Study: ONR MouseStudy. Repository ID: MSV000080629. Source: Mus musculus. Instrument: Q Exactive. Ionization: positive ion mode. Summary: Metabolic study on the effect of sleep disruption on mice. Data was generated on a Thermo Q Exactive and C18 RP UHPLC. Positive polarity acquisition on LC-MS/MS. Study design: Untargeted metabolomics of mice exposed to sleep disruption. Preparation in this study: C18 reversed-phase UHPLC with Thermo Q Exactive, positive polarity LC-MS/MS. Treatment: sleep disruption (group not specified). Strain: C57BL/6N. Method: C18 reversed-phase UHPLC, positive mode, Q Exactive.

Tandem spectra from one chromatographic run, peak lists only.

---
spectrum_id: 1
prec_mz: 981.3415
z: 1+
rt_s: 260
msms:
  78.023: 4
  91.928: 5
  121.029: 7
  134.069: 5
  137.059: 10
  153.022: 5
  163.076: 6
  167.070: 20
  175.037: 100
  176.040: 5
  177.055: 8
  193.087: 6
  205.047: 40
  219.063: 9
  297.115: 7
  321.275: 6
  385.126: 29
  399.139: 13
  440.134: 6
  501.143: 6
  938.010: 7

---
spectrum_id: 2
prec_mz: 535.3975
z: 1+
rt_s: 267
msms:
  81.070: 2
  104.107: 5
  117.033: 3
  125.096: 3
  145.028: 33
  146.032: 3
  177.055: 100
  178.058: 10
  184.073: 7
  313.143: 2
  535.397: 33

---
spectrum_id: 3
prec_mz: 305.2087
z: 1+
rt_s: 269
msms:
  69.070: 6
  71.086: 7
  81.070: 7
  85.065: 9
  91.054: 10
  93.070: 9
  95.085: 12
  99.080: 6
  105.070: 7
  107.086: 10
  109.065: 7
  109.101: 9
  119.086: 7
  125.096: 7
  133.101: 7
  135.080: 9
  149.096: 7
  159.117: 6
  173.132: 6
  269.190: 6
  287.200: 11
  305.208: 100

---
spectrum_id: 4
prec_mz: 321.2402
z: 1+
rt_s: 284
msms:
  71.086: 3
  81.070: 7
  93.070: 3
  95.086: 6
  99.080: 5
  105.070: 4
  107.086: 6
  109.101: 5
  119.085: 3
  121.101: 4
  123.080: 4
  127.112: 4
  133.101: 4
  135.117: 3
  145.101: 3
  179.107: 4
  205.122: 8
  275.199: 3
  285.184: 3
  302.212: 4
  303.195: 7
  321.240: 100

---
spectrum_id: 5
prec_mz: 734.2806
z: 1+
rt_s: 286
msms:
  103.054: 3
  117.034: 3
  131.049: 28
  132.052: 2
  145.028: 29
  146.032: 2
  149.060: 3
  163.075: 17
  177.055: 100
  178.058: 9
